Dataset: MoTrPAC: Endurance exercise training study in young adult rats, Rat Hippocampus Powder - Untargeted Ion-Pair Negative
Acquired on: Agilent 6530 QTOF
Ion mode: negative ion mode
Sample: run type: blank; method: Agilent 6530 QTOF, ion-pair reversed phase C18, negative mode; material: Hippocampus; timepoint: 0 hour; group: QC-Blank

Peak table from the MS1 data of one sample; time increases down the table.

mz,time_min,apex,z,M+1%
880.952,2.02,9.5e2,-,-
572.838,2.02,8.6e2,-,-
810.861,2.02,8.3e2,-,-
672.940,2.02,8.0e2,-,-
662.928,2.02,7.9e2,-,-
557.969,2.02,7.6e2,-,-
593.940,2.02,7.4e2,-,-
782.930,2.02,7.2e2,-,-
737.841,2.02,6.5e2,-,-
839.947,2.02,5.9e2,-,-
639.976,2.03,1.4e3,-,-
143.991,2.03,1.1e3,-,-
316.978,2.03,1.0e3,-,-
630.878,2.03,1.0e3,-,-
732.849,2.03,9.4e2,-,-
854.924,2.03,8.9e2,-,-
686.978,2.03,6.8e2,-,-
584.997,2.03,6.5e2,-,-
552.884,2.05,1.8e3,-,-
564.985,2.05,1.6e3,-,-
710.881,2.05,1.5e3,-,-
718.888,2.05,1.3e3,-,-
804.976,2.05,1.1e3,-,-
704.008,2.05,1.1e3,-,-
715.956,2.05,8.6e2,-,-
530.917,2.05,8.6e2,-,-
914.929,2.05,7.3e2,-,-
636.876,2.07,1.6e3,1,44
600.955,2.07,1.6e3,-,-
669.005,2.07,1.6e3,-,-
610.903,2.07,1.5e3,-,-
700.923,2.07,1.2e3,-,-
704.977,2.07,1.2e3,-,-
750.916,2.07,9.6e2,-,-
996.930,2.07,9.5e2,-,-
641.970,2.07,9.3e2,-,-
775.903,2.07,7.1e2,-,-
810.909,2.07,6.5e2,-,-
728.848,2.07,6.3e2,-,-
390.860,2.07,6.0e2,-,-
876.884,2.08,1.1e3,-,-
822.946,2.08,1.0e3,-,-
434.950,2.08,9.4e2,-,-
867.009,2.08,8.5e2,-,-
750.810,2.08,8.3e2,-,-
599.959,2.08,6.7e2,-,-
786.980,2.08,5.7e2,-,-
644.988,2.10,1.7e3,-,-
692.912,2.10,1.7e3,-,-
708.881,2.10,1.5e3,-,-
744.990,2.10,1.4e3,-,-
698.935,2.10,1.4e3,-,-
536.906,2.10,1.3e3,-,-
792.882,2.10,1.2e3,-,-
652.843,2.10,1.1e3,-,-
794.891,2.10,1.1e3,-,-
581.989,2.10,8.8e2,-,-
724.965,2.10,8.7e2,-,-
675.950,2.10,7.6e2,-,-
1014.907,2.10,6.9e2,-,-
676.941,2.12,1.2e3,-,-
736.924,2.12,1.2e3,-,-
694.907,2.12,1.2e3,-,-
464.016,2.12,1.2e3,-,-
890.914,2.12,1.1e3,-,-
512.935,2.12,9.9e2,-,-
654.840,2.12,9.6e2,-,-
914.898,2.12,9.4e2,-,-
552.950,2.12,8.9e2,-,-
812.839,2.12,8.4e2,-,-
394.962,2.12,8.1e2,-,-
624.924,2.12,7.0e2,-,-
472.872,2.12,5.8e2,-,-
762.963,2.13,1.5e3,-,-
536.894,2.13,1.2e3,-,-
980.924,2.13,8.3e2,-,-
748.813,2.13,7.5e2,-,-
942.991,2.13,5.8e2,-,-
774.917,2.15,1.6e3,-,-
785.006,2.15,1.4e3,-,-
858.919,2.15,1.4e3,-,-
236.972,2.15,1.2e3,-,-
758.938,2.15,9.8e2,-,-
715.959,2.15,9.8e2,-,-
642.976,2.15,9.2e2,-,-
756.820,2.15,7.8e2,-,-
741.941,2.15,7.8e2,-,-
554.871,2.17,1.4e3,-,-
560.964,2.17,1.2e3,-,-
654.938,2.17,1.2e3,-,-
387.026,2.17,1.1e3,-,-
728.837,2.17,8.8e2,-,-
717.954,2.17,8.7e2,-,-
842.951,2.17,8.6e2,-,-
478.978,2.17,8.3e2,-,-
786.908,2.17,6.2e2,-,-
628.872,2.18,1.4e3,-,-
760.955,2.18,1.1e3,-,-
575.946,2.18,9.1e2,-,-
726.831,2.18,8.5e2,-,-
542.914,2.18,8.2e2,-,-
702.928,2.18,8.2e2,-,-
878.887,2.18,8.2e2,-,-
936.909,2.18,7.6e2,-,-
814.852,2.18,7.4e2,-,-
809.850,2.18,6.2e2,-,-
542.987,2.18,6.0e2,-,-
632.888,2.20,1.6e3,-,-
878.963,2.20,1.6e3,-,-
778.989,2.20,1.5e3,-,-
778.920,2.20,1.4e3,-,-
898.927,2.20,1.4e3,-,-
710.875,2.20,1.4e3,-,-
636.965,2.20,1.2e3,-,-
840.940,2.20,1.1e3,-,-
450.917,2.20,9.0e2,-,-
693.913,2.20,8.7e2,-,-
720.885,2.20,8.1e2,-,-
790.939,2.20,8.0e2,-,-
723.969,2.20,7.6e2,-,-
735.919,2.20,7.5e2,-,-
617.909,2.20,7.5e2,-,-
892.838,2.20,7.3e2,-,-
956.935,2.20,7.0e2,-,-
1039.930,2.20,6.8e2,-,-
454.888,2.22,1.1e3,-,-
646.986,2.22,1.1e3,-,-
750.906,2.22,1.1e3,-,-
620.930,2.22,1.1e3,-,-
754.940,2.22,1.0e3,-,-
962.959,2.22,8.7e2,-,-
675.955,2.22,7.9e2,-,-
1042.967,2.22,7.7e2,-,-
886.975,2.22,7.1e2,-,-
533.918,2.22,5.5e2,-,-
716.890,2.23,1.3e3,-,-
622.003,2.23,1.2e3,-,-
532.979,2.23,1.2e3,-,-
960.965,2.23,1.1e3,-,-
978.939,2.23,1.0e3,-,-
866.882,2.23,6.5e2,-,-
538.931,2.25,1.2e3,-,-
822.949,2.25,1.2e3,-,-
611.915,2.25,1.1e3,-,-
711.881,2.25,1.0e3,-,-
836.933,2.25,7.7e2,-,-
908.808,2.25,6.6e2,-,-
678.953,2.27,1.5e3,-,-
856.923,2.27,1.4e3,-,-
790.877,2.27,1.3e3,-,-
572.839,2.27,1.1e3,-,-
730.838,2.27,1.0e3,-,-
657.957,2.27,7.7e2,-,-
799.956,2.27,6.8e2,-,-
634.886,2.28,1.8e3,-,-
690.908,2.28,1.6e3,-,-
392.965,2.28,1.5e3,-,-
712.881,2.28,1.5e3,-,-
636.972,2.28,1.3e3,-,-
578.938,2.28,9.0e2,-,-
910.826,2.28,8.4e2,-,-
852.915,2.28,8.0e2,-,-
800.947,2.28,7.4e2,-,-
594.937,2.30,1.6e3,-,-
710.883,2.30,1.3e3,-,-
730.929,2.30,1.1e3,-,-
776.916,2.30,1.1e3,-,-
217.854,2.30,9.7e2,-,-
879.966,2.30,9.5e2,-,-
890.844,2.30,9.1e2,-,-
751.012,2.30,8.6e2,-,-
757.951,2.30,8.5e2,-,-
972.921,2.30,8.2e2,-,-
650.841,2.30,8.1e2,-,-
806.840,2.30,7.8e2,-,-
648.928,2.30,7.0e2,-,-
793.878,2.30,7.0e2,-,-
492.951,2.32,1.5e3,-,-
611.922,2.32,1.2e3,-,-
612.914,2.32,1.1e3,-,-
530.916,2.32,1.0e3,-,-
672.933,2.32,9.9e2,-,-
860.927,2.32,9.2e2,-,-
848.896,2.32,7.3e2,-,-
141.017,2.33,1.4e3,-,-
618.909,2.33,1.3e3,-,-
860.992,2.33,1.3e3,-,-
602.966,2.33,9.1e2,-,-
560.974,2.33,9.1e2,-,-
556.866,2.33,8.6e2,-,-
832.911,2.33,8.6e2,-,-
771.911,2.33,8.0e2,-,-
902.975,2.33,7.9e2,-,-
706.878,2.33,7.5e2,-,-
610.906,2.35,1.5e3,-,-
626.876,2.35,1.2e3,-,-
638.883,2.35,1.1e3,-,-
860.909,2.35,8.5e2,-,-
812.830,2.35,8.0e2,-,-
394.961,2.35,7.4e2,-,-
